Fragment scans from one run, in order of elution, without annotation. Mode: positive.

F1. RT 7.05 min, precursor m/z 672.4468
(670.449,9999) (669.438,6109) (590.442,5416) (651.426,4954) (291.186,3795) (669.352,3380) (529.354,3286) (614.391,3240) (427.361,3194) (299.261,3148) (359.219,3148) (371.221,3054) (641.432,3054) (668.339,3054) (515.268,2869) (310.219,2685) (629.430,2685) (297.230,2637) (526.176,2637) (195.147,2546) (226.959,2546) (321.122,2546)

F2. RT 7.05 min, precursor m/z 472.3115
(217.106,9999) (455.340,9905) (105.068,8634) (347.257,8089) (313.270,7363) (470.723,5998) (469.324,5817) (456.354,5726) (192.111,5363) (269.145,5272) (225.224,5181) (324.194,5181) (153.085,5090) (108.076,5000) (193.132,5000) (213.171,4909) (273.196,4909) (171.096,4818) (183.139,4818) (170.076,4727) (176.965,4727) (215.141,4727)

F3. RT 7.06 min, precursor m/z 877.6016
(875.570,9999) (293.218,4505) (394.236,4256) (561.366,4107) (133.095,4059) (619.322,4010) (367.219,3564) (184.073,3515) (309.165,3515) (635.430,3515) (189.130,3266) (149.093,3218) (419.288,3169) (595.327,3169) (297.048,3118) (545.333,3118) (873.553,3118) (365.149,3020) (535.364,2969) (583.275,2969) (831.497,2969) (247.174,2920)

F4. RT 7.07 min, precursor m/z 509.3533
(507.334,9999) (455.306,5277) (299.260,4334) (267.122,3668) (85.057,3445) (121.103,3278) (161.102,3278) (187.100,3167) (212.101,3112) (367.219,3000) (106.078,2945) (121.081,2945) (147.118,2834) (273.064,2834) (93.073,2778) (252.154,2722) (119.082,2667) (197.078,2667) (178.133,2612) (209.080,2612) (289.194,2612) (208.106,2557)

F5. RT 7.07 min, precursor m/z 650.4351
(647.337,9999) (648.421,7298) (647.433,6216) (648.343,5025) (467.333,4757) (211.090,3675) (459.342,3567) (190.124,3513) (167.104,3404) (483.368,3350) (310.934,3190) (119.022,3136) (227.126,3136) (438.349,3136) (531.328,3136) (169.058,3082) (276.205,2974) (476.826,2974) (533.339,2974) (176.994,2920) (193.124,2866) (216.114,2866)

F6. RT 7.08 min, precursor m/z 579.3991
(577.404,9999) (563.399,7297) (576.381,6601) (293.178,6299) (335.232,6299) (104.905,6100) (119.082,5900) (257.193,5798) (170.097,5598) (577.249,5399) (337.248,5301) (105.066,5199) (133.059,5101) (159.082,5000) (258.126,4800) (165.005,4698) (184.123,4698) (135.079,4600) (269.191,4600) (319.210,4600) (347.273,4600) (153.045,4498)

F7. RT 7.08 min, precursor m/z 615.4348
(317.172,9999) (318.173,2695) (613.413,2268) (339.249,1034) (612.399,1014) (471.353,804) (584.630,784) (205.090,752) (319.184,721) (203.061,659) (320.232,659) (117.073,637) (551.359,637) (287.125,627) (227.129,616) (187.147,606) (125.096,575) (166.090,575) (293.144,575) (142.075,564) (244.178,564) (289.099,554)

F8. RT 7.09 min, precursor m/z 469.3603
(95.085,9999) (247.136,8887) (189.119,8726) (235.146,8726) (171.097,8565) (211.097,8565) (280.259,8565) (184.974,8411) (119.091,8089) (177.137,8089) (149.066,7935) (165.091,7459) (203.190,7459) (107.086,7298) (145.106,7298) (98.104,7138) (181.995,7138) (457.715,7138) (88.034,6662) (279.238,6662) (108.090,6504) (321.254,6504)

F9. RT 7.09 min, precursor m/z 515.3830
(513.350,9999) (321.239,4538) (191.104,2942) (319.186,2766) (361.229,2660) (194.124,2481) (100.851,2234) (373.303,2163) (277.172,2128) (329.013,2128) (381.252,2128) (238.147,2057) (175.110,2022) (141.029,1949) (437.334,1949) (447.410,1949) (513.693,1949) (183.129,1879) (410.225,1879) (161.130,1843) (320.232,1843) (133.098,1808)

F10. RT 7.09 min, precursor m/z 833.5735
(184.071,9999) (830.578,7431) (551.300,7023) (831.519,6483) (487.301,5675) (225.110,5607) (623.422,5068) (649.478,4863) (375.211,4795) (296.257,4525) (476.127,4324) (771.539,4324) (97.100,3986) (497.281,3986) (831.587,3986) (221.077,3917) (591.338,3849) (503.306,3781) (627.406,3781) (787.438,3781) (765.544,3716) (310.191,3648)

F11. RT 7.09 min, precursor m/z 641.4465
(639.404,9999) (606.395,9340) (639.454,7307) (606.895,5353) (345.205,5157) (299.208,3791) (607.407,3595) (532.348,3281) (293.212,2656) (638.434,2656) (204.087,2539) (193.088,2500) (233.119,2422) (380.239,2422) (93.873,2344) (147.121,2344) (171.032,2344) (287.162,2266) (256.203,2227) (251.157,2187) (227.135,2110) (581.423,2110)

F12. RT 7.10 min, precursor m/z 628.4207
(625.476,9999) (186.123,8921) (389.254,7305) (505.331,6888) (157.098,6106) (625.408,5509) (313.274,5208) (609.410,5208) (437.343,4730) (335.225,4492) (441.336,4313) (243.159,4012) (607.473,3953) (611.397,3953) (165.161,3774) (563.384,3713) (611.446,3713) (626.917,3592) (119.087,3534) (220.196,3473) (242.163,3354) (419.355,3354)

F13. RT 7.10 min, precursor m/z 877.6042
(875.567,9999) (537.333,4165) (874.547,4061) (581.356,3801) (303.307,3645) (286.985,3385) (439.266,3385) (481.360,3333) (578.406,3229) (421.286,3177) (569.338,3177) (509.336,3073) (229.834,3021) (531.313,3021) (119.089,2969) (391.229,2916) (125.098,2864) (425.337,2864) (483.345,2864) (579.356,2864) (533.220,2812) (578.320,2812)

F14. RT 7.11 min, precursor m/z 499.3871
(189.163,9999) (175.149,8734) (497.352,4006) (119.086,3620) (133.102,3466) (173.133,2524) (105.070,2491) (135.117,2323) (163.148,2239) (145.103,2104) (147.117,1986) (149.133,1970) (107.083,1953) (192.179,1936) (121.102,1869) (161.135,1852) (176.152,1784) (95.086,1733) (439.360,1683) (187.148,1650) (217.196,1413) (123.115,1398)

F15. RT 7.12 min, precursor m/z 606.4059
(603.441,9999) (604.452,4554) (604.329,4254) (604.407,4087) (313.277,3190) (379.189,2526) (475.294,2526) (380.340,2425) (305.224,2359) (314.288,2226) (535.345,2160) (265.136,2127) (105.072,2061) (489.376,2026) (143.108,1993) (83.081,1960) (318.189,1960) (334.286,1927) (505.358,1927) (603.338,1927) (549.987,1894) (604.524,1894)

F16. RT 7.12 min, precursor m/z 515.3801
(513.359,9999) (175.113,4517) (319.180,4131) (159.115,4093) (347.218,3669) (119.086,3474) (191.184,3437) (173.128,3360) (249.150,3283) (185.132,2819) (189.121,2819) (512.348,2819) (230.111,2664) (248.123,2587) (335.178,2548) (115.059,2471) (148.121,2433) (361.235,2433) (158.106,2356) (497.357,2356) (187.155,2317) (473.290,2277)

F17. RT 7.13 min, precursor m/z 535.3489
(533.343,9999) (532.361,8427) (533.362,7540) (533.369,5863) (475.313,5391) (233.129,3927) (476.311,3507) (205.190,3402) (211.095,3298) (263.158,3298) (183.120,3141) (480.376,2932) (163.143,2879) (155.090,2775) (155.119,2775) (249.163,2775) (469.318,2775) (515.290,2722) (383.317,2566) (188.103,2513) (263.194,2513) (277.135,2513)

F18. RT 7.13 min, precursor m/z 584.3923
(581.369,9999) (582.450,7302) (261.144,6976) (581.409,6514) (582.334,5854) (483.365,5328) (582.416,4802) (227.125,4473) (395.339,4078) (484.378,3947) (293.168,3817) (228.104,3750) (247.252,3750) (349.259,3750) (111.082,3686) (273.153,3619) (291.201,3619) (205.122,3552) (259.131,3552) (409.307,3552) (515.353,3552) (564.366,3552)

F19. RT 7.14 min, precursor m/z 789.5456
(786.050,9999) (785.543,5485) (786.551,4875) (787.042,4542) (787.532,4084) (787.516,3138) (184.071,2833) (487.300,2730) (503.263,2220) (507.273,1939) (531.347,1913) (515.272,1863) (491.290,1735) (120.838,1633) (359.230,1633) (449.328,1633) (724.609,1505) (407.334,1480) (478.395,1480) (529.378,1480) (491.259,1455) (261.106,1429)

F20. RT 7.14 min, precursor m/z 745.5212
(741.509,9999) (463.253,7629) (361.276,6780) (419.231,5593) (551.779,5509) (153.095,5338) (385.274,5171) (185.002,4916) (742.019,4916) (479.292,4832) (181.081,4745) (743.511,4745) (389.183,4577) (557.388,4577) (136.939,4493) (417.211,4493) (175.152,4406) (429.131,4406) (743.618,4406) (133.102,4322) (174.106,4322) (533.334,4322)

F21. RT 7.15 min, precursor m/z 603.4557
(274.143,9999) (305.173,7714) (366.232,7282) (505.352,6545) (303.199,6298) (230.157,5184) (430.221,5060) (292.162,4692) (545.329,4628) (601.427,4628) (246.148,4568) (601.389,4568) (506.364,4504) (133.098,4012) (370.201,4012) (536.349,3949) (125.096,3888) (539.397,3765) (291.122,3704) (535.330,3704) (543.344,3581) (174.125,3457)

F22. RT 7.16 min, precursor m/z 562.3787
(559.413,9999) (560.419,4467) (233.112,2225) (197.082,809) (523.343,704) (227.129,660) (234.108,607) (359.213,598) (235.132,554) (257.187,554) (251.102,519) (277.131,510) (337.234,501) (111.119,493) (531.348,484) (223.125,475) (261.143,457) (192.144,449) (202.089,449) (52.071,440) (224.115,440) (327.223,440)

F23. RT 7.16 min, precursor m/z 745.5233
(743.501,9999) (743.459,9097) (473.269,4733) (463.251,4523) (109.100,4364) (475.315,4257) (389.218,3991) (411.208,3776) (189.094,3671) (417.232,3671) (447.270,3510) (449.287,3510) (323.167,3405) (430.330,3351) (159.084,3298) (577.327,3193) (315.152,3139) (164.107,3085) (245.152,3085) (319.210,3085) (431.292,3085) (143.089,2873)

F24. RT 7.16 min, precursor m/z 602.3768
(228.138,9999) (543.352,7181) (292.150,6795) (274.141,5936) (256.129,5313) (246.148,5024) (305.171,4881) (599.424,4739) (172.108,4691) (301.198,4452) (542.349,4020) (321.250,3972) (490.253,3684) (531.332,3542) (600.379,3494) (599.477,3397) (303.153,3255) (543.390,3255) (335.188,3207) (532.330,2920) (146.076,2871) (247.128,2871)

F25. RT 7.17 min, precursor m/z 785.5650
(783.510,9999) (783.532,8452) (782.513,5874) (781.490,5279) (782.489,4327) (153.090,3811) (193.123,3651) (455.331,3452) (184.069,3374) (371.197,3254) (783.807,3254) (456.346,3135) (375.246,3056) (469.311,3017) (573.380,2976) (583.442,2976) (313.268,2937) (227.164,2858) (117.137,2739) (472.301,2739) (487.302,2739) (550.351,2739)

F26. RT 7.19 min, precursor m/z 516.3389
(514.355,9999) (456.309,8222) (513.353,7205) (248.128,6803) (203.126,6546) (202.120,6397) (257.245,5990) (344.182,5733) (95.083,5227) (220.134,4922) (119.046,4619) (175.111,4619) (213.115,4518) (195.105,3958) (339.290,3908) (239.231,3857) (346.170,3857) (359.226,3857) (404.206,3857) (457.319,3653) (191.103,3602) (497.363,3501)

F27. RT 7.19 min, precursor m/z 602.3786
(599.417,9999) (246.148,6980) (490.236,6871) (600.419,6424) (319.228,5640) (430.223,5474) (223.147,5140) (313.281,5084) (347.188,4971) (339.251,4746) (274.145,4637) (292.154,4468) (153.092,4247) (228.139,4247) (256.132,4021) (321.241,4021) (542.341,4021) (303.187,3965) (543.390,3853) (166.126,3687) (227.171,3687) (532.328,3687)

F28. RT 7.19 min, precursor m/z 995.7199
(509.344,9999) (510.345,3449) (507.330,1784) (993.669,1557) (191.100,1112) (511.348,1098) (301.211,1048) (505.341,850) (497.359,729) (506.352,673) (991.690,652) (991.618,630) (393.266,595) (609.395,574) (531.328,567) (515.299,559) (223.094,545) (541.374,538) (361.188,517) (513.354,517) (398.459,510) (532.325,510)

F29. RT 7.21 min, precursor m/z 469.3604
(111.077,9999) (339.960,9636) (151.076,9452) (393.285,9089) (410.986,8910) (224.121,8726) (130.071,8363) (169.102,8363) (213.113,8363) (449.342,8363) (467.329,8363) (147.118,8185) (153.089,8185) (189.168,8185) (244.048,8185) (161.122,8000) (450.367,8000) (465.135,8000) (322.233,7816) (446.304,7816) (451.347,7816) (171.115,7638)

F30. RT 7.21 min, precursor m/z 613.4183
(317.171,9999) (613.425,8905) (319.186,2076) (318.172,1872) (319.219,1047) (305.183,1010) (105.071,945) (427.356,908) (269.189,769) (205.084,686) (315.147,686) (315.852,676) (457.338,640) (321.238,630) (335.208,621) (343.213,621) (419.272,584) (159.142,565) (495.331,565) (255.214,547) (136.081,528) (213.121,528)

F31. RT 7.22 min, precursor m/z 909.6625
(907.584,9999) (191.101,8197) (165.092,7800) (157.099,7101) (567.396,7101) (583.438,7000) (567.325,6600) (449.326,6499) (225.030,6398) (417.220,6301) (395.358,6200) (479.346,6200) (208.115,6099) (421.286,6099) (494.597,6099) (793.543,6099) (906.578,5998) (66.035,5800) (749.453,5800) (93.075,5699) (199.156,5699) (411.143,5699)

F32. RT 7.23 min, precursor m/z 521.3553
(209.079,9999) (313.273,5811) (210.079,4706) (518.336,2964) (519.356,2558) (211.098,2500) (211.091,2122) (518.849,1976) (159.082,1860) (91.052,1656) (149.064,1540) (419.231,1540) (221.216,1511) (487.340,1482) (293.134,1453) (340.264,1453) (97.102,1424) (183.921,1394) (188.955,1366) (266.113,1366) (95.077,1337) (175.144,1337)

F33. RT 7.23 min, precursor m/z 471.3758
(319.224,9999) (365.111,5437) (106.069,4952) (137.102,4952) (400.062,4855) (420.482,4855) (223.142,4659) (93.071,4562) (151.074,4562) (273.071,4562) (148.121,4464) (155.052,4370) (235.073,4370) (133.119,4272) (169.102,4272) (368.249,4272) (311.271,4077) (320.217,4077) (125.058,3979) (133.094,3979) (285.083,3979) (430.289,3979)

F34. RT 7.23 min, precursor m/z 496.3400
(493.343,9999) (481.350,8475) (171.100,7752) (313.275,7173) (157.079,4708) (179.141,4564) (479.339,4420) (142.168,4346) (429.299,4346) (133.101,4273) (377.263,4203) (123.087,4129) (185.158,4059) (201.090,3985) (144.083,3911) (128.079,3841) (295.231,3841) (477.331,3841) (494.353,3841) (68.999,3693) (341.230,3693) (121.102,3623)

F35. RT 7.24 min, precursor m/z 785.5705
(783.524,9999) (385.229,8097) (184.073,6801) (487.310,5249) (421.288,4501) (489.267,3750) (782.602,3650) (185.142,3300) (507.268,3149) (781.528,3100) (337.103,3048) (439.355,3048) (214.160,3000) (265.203,3000) (303.229,3000) (128.067,2851) (169.087,2851) (457.286,2851) (467.299,2851) (615.437,2851) (756.432,2851) (782.957,2851)

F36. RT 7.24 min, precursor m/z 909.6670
(907.626,9999) (906.580,7574) (523.356,7002) (907.546,6784) (211.092,6498) (632.416,6144) (192.106,6069) (119.089,5858) (531.362,5715) (209.077,5643) (598.419,5572) (343.185,5214) (163.111,5143) (227.131,5071) (906.661,4785) (545.348,4642) (571.377,4570) (201.162,4427) (511.365,4427) (675.448,4359) (250.121,4216) (173.134,4144)

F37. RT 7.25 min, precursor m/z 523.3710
(211.093,9999) (313.273,6645) (521.348,5763) (209.077,3706) (314.275,3218) (257.246,1909) (239.238,1419) (267.119,1150) (203.182,1114) (171.120,1003) (245.135,1003) (212.098,954) (163.075,832) (160.079,820) (520.384,820) (463.328,795) (121.102,747) (445.696,734) (321.885,722) (129.831,710) (213.107,710) (85.994,698)

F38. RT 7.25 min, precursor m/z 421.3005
(199.151,9999) (228.116,9137) (313.249,8963) (133.105,8790) (145.101,8790) (347.152,8448) (221.047,8275) (228.137,7586) (109.066,7412) (356.307,7412) (337.227,7239) (405.294,7239) (267.016,7065) (255.179,6897) (418.292,6897) (201.157,6724) (248.138,6724) (251.117,6724) (360.199,6724) (363.202,6724) (257.787,6550) (128.933,6377)

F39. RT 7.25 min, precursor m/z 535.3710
(533.375,9999) (532.369,4304) (163.110,3498) (93.067,2825) (208.133,2780) (349.274,2736) (531.074,2736) (325.818,2645) (80.959,2422) (195.111,2242) (311.260,2198) (405.210,2198) (475.334,2152) (181.122,2107) (189.089,2107) (140.065,2063) (159.117,2063) (233.114,2063) (248.191,2063) (271.074,2063) (313.273,2063) (450.326,2063)

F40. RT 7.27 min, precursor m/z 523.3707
(211.096,9999) (521.344,9423) (209.078,4480) (267.123,4321) (313.273,2925) (314.278,2803) (121.107,1395) (133.100,1261) (212.097,1220) (93.070,1207) (245.141,1194) (265.110,1181) (257.249,1167) (155.002,966) (335.254,913) (152.068,885) (337.811,819) (516.260,819) (179.072,778) (520.367,765) (179.181,752) (260.178,752)

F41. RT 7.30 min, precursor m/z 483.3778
(483.371,9999) (171.102,9115) (481.355,3215) (125.097,2983) (239.235,2121) (189.110,1911) (107.083,1806) (228.133,1638) (227.130,1512) (190.115,1428) (50.023,1387) (135.076,1155) (122.985,1135) (65.932,1113) (105.077,1113) (173.155,1113) (153.089,1030) (96.088,1008) (411.285,1008) (97.069,966) (117.070,966) (119.085,966)

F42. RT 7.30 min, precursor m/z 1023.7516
(523.360,9999) (524.363,2272) (521.343,1610) (525.364,644) (522.348,526) (211.094,236)

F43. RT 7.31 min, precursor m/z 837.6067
(523.364,9999) (835.565,5786) (413.300,5452) (184.071,5281) (833.573,5171) (577.402,4046) (651.484,3765) (191.109,3596) (521.330,3541) (265.131,3427) (421.229,3372) (568.240,3372) (835.631,3260) (349.322,3146) (444.286,3146) (365.187,3091) (420.258,3091) (567.316,3091) (835.502,3091) (163.115,3034) (349.731,3034) (351.217,3034)

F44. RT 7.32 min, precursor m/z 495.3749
(191.182,9999) (323.178,8888) (493.350,8082) (379.263,7576) (189.164,7472) (174.072,5958) (209.117,5857) (342.223,5857) (215.214,5555) (148.943,5354) (313.274,5152) (320.257,5152) (195.083,5048) (373.254,5048) (314.291,4948) (239.128,4847) (315.036,4847) (379.341,4847) (438.225,4847) (156.131,4746) (195.106,4645) (147.109,4545)

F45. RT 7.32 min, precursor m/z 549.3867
(547.342,9999) (211.094,5825) (339.291,5110) (546.340,4285) (340.294,3495) (233.075,3419) (267.121,2855) (234.080,2819) (313.274,2668) (466.513,2593) (314.302,2368) (249.113,2329) (134.011,2255) (211.158,2179) (91.052,1991) (96.053,1991) (117.961,1954) (212.916,1954) (235.178,1954) (147.080,1917) (321.933,1917) (111.077,1878)

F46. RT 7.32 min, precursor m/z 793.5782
(184.071,9999) (501.280,7428) (791.540,6666) (173.100,5378) (790.511,4504) (322.213,4093) (437.285,4093) (639.247,4035) (527.337,3861) (455.260,3626) (511.333,3510) (523.353,3510) (535.156,3510) (581.428,3449) (217.138,3391) (536.283,3333) (149.135,3275) (159.127,3275) (307.155,3217) (546.370,3159) (295.109,3098) (429.259,3098)

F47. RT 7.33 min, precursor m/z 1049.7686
(549.377,9999) (523.361,5624) (545.344,3789) (550.381,2722) (546.346,1817) (524.359,1597) (525.371,1317) (551.386,1183) (211.092,1115) (289.099,1048) (1047.683,1038) (475.338,961) (289.135,884) (226.947,865) (547.357,807) (577.366,788) (524.433,779) (537.377,750) (146.064,712) (552.405,702) (580.393,683) (553.394,673)

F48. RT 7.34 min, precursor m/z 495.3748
(493.354,9999) (117.075,5419) (129.074,4860) (208.112,4860) (165.990,4765) (263.160,4765) (111.044,4580) (493.444,4485) (263.224,4391) (363.255,4391) (194.129,4300) (239.128,4300) (121.098,4205) (125.056,4205) (203.184,4205) (335.245,4205) (321.240,4111) (313.274,4020) (82.912,3831) (172.115,3831) (209.068,3831) (211.167,3831)

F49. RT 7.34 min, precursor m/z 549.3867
(547.357,9999) (339.289,6752) (209.081,6106) (546.341,5456) (211.092,4329) (249.103,3160) (307.204,2770) (169.004,2512) (307.176,2381) (135.081,2338) (275.155,2338) (306.167,2338) (245.987,2251) (336.187,2251) (480.320,2207) (149.127,2165) (129.071,2122) (95.063,2078) (245.196,2078) (278.172,2035) (543.955,2035) (137.095,1991)

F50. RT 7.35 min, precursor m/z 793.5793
(791.510,9999) (790.510,6196) (393.246,5872) (184.068,5743) (495.360,5743) (267.143,5034) (123.080,4455) (611.443,4258) (125.069,4196) (52.064,4001) (513.383,4001) (737.535,3872) (95.094,3679) (125.098,3679) (321.133,3679) (499.268,3679) (186.160,3615) (285.194,3615) (311.766,3615) (373.194,3615) (227.135,3420) (500.277,3420)

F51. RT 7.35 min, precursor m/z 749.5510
(745.535,9999) (747.535,7711) (746.481,7164) (171.102,6691) (491.327,6457) (159.089,5667) (747.462,4803) (745.520,4643) (746.529,4643) (292.130,4486) (325.215,4486) (163.067,4409) (449.303,4409) (730.123,4409) (199.149,4329) (129.091,4249) (187.139,4249) (217.162,4249) (269.126,4249) (314.204,4249) (283.086,4172) (295.252,4172)

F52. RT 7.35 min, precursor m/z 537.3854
(537.379,9999) (535.353,6161) (225.111,1749) (225.149,1252) (245.146,1113) (279.133,1113) (419.297,1093) (95.083,1074) (134.107,1074) (190.118,1074) (207.106,1053) (289.685,1034) (201.151,974) (535.316,974) (367.364,954) (289.238,934) (493.373,934) (517.396,895) (534.389,895) (133.098,875) (181.092,875) (221.157,875)

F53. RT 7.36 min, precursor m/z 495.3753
(493.350,9999) (381.275,6764) (135.120,5294) (239.126,4926) (492.839,4705) (313.272,4340) (317.168,4119) (133.103,3972) (155.072,3897) (325.248,3823) (121.101,3676) (212.139,3676) (138.830,3529) (183.094,3529) (370.718,3529) (180.990,3456) (400.297,3456) (203.179,3382) (372.293,3382) (163.115,3308) (177.148,3308) (217.150,3235)

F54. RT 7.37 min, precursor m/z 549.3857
(547.358,9999) (209.076,3702) (211.093,2790) (249.109,2100) (267.122,2045) (278.285,1879) (525.575,1713) (158.994,1548) (193.982,1548) (454.903,1548) (177.985,1520) (547.469,1492) (361.336,1464) (201.146,1409) (411.289,1409) (440.722,1381) (215.147,1353) (260.903,1353) (340.334,1353) (537.684,1353) (107.085,1271) (166.942,1271)

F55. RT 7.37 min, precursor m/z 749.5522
(747.488,9999) (746.460,5246) (493.319,4382) (449.282,4321) (288.120,4258) (233.147,4012) (257.133,3826) (393.274,3826) (363.282,3703) (184.073,3643) (157.978,3457) (223.119,3457) (431.234,3457) (687.518,3457) (746.510,3457) (161.142,3394) (393.361,3394) (271.113,3334) (333.139,3334) (446.267,3271) (465.367,3271) (545.338,3271)

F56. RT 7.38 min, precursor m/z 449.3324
(414.202,9999) (432.333,9648) (142.977,9296) (147.116,9123) (447.360,8945) (309.341,8593) (319.122,8420) (195.083,8247) (87.963,7895) (118.944,7895) (271.175,7717) (410.306,7717) (239.875,7544) (119.091,7365) (431.307,7192) (91.983,7014) (267.169,7014) (105.070,6841) (302.295,6841) (446.355,6841) (381.283,6668) (171.115,6316)

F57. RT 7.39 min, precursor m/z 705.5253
(703.462,9999) (701.473,5762) (235.095,4781) (391.240,4674) (703.494,4511) (702.463,3422) (550.379,3370) (331.199,3315) (349.171,3259) (663.436,3259) (703.935,3259) (184.085,3152) (441.524,3096) (394.272,3044) (611.415,3044) (254.129,2881) (449.271,2881) (475.412,2881) (571.334,2881) (158.965,2826) (173.105,2826) (666.485,2826)

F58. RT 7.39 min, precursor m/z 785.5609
(184.072,9999) (783.541,8846) (782.516,3554) (781.508,3251) (783.453,3003) (511.330,2314) (431.308,2067) (487.303,2039) (485.290,1901) (125.098,1709) (783.401,1709) (299.931,1625) (353.232,1625) (445.251,1570) (115.880,1543) (117.084,1543) (309.208,1488) (593.473,1461) (583.423,1432) (136.114,1405) (729.416,1405) (199.131,1377)

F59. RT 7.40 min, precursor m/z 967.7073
(449.323,9999) (450.327,5039) (455.348,4426) (965.628,4117) (187.151,4090) (396.332,2549) (445.280,2520) (215.109,2296) (437.339,2100) (603.402,1904) (605.343,1848) (963.694,1848) (164.176,1793) (215.179,1793) (405.139,1793) (499.373,1793) (451.326,1736) (963.654,1736) (965.580,1736) (191.189,1709) (595.291,1709) (805.504,1709)

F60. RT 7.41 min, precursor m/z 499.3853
(193.120,9999) (497.354,8458) (191.107,7771) (208.106,6573) (339.282,5831) (331.221,5431) (293.174,4800) (303.190,4686) (249.145,4343) (496.847,4115) (137.062,3714) (221.114,3714) (307.242,3544) (203.179,3373) (191.175,3314) (496.340,3314) (483.371,3256) (165.090,3143) (295.267,3143) (193.146,3029) (217.146,3029) (481.377,3029)

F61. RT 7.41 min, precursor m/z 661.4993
(361.234,9999) (659.437,9646) (658.453,7516) (659.468,7301) (261.122,4823) (351.221,4607) (293.284,4538) (439.362,4465) (281.225,4325) (519.364,4325) (362.244,4254) (503.330,4254) (345.246,4183) (336.194,4112) (309.162,3969) (484.386,3969) (277.079,3898) (374.730,3898) (601.362,3898) (294.091,3829) (359.215,3829) (403.216,3829)

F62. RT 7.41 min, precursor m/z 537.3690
(537.375,9999) (535.358,4250) (313.273,1932) (207.095,1763) (307.197,1715) (397.283,1449) (190.187,1377) (225.111,1377) (353.292,1352) (158.994,1280) (160.119,1256) (193.051,1256) (321.242,1232) (349.270,1232) (123.118,1183) (149.130,1183) (279.125,1183) (111.046,1135) (117.071,1135) (364.226,1135) (411.987,1135) (520.345,1135)

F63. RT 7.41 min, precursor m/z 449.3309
(449.324,9999) (160.119,1323) (146.099,1089) (131.085,934) (154.122,934) (198.036,934) (227.906,914) (392.226,895) (119.085,875) (415.332,875) (447.290,856) (105.070,837) (262.183,778) (389.297,759) (445.301,720) (163.044,701) (215.162,701) (393.345,701) (173.999,681) (184.990,642) (209.981,642) (304.862,642)

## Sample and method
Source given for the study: LapTop
Mass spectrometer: maXis
Study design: 47 runs from 96-well plate positions, measured on a maXis instrument.
Study: LapTop v2
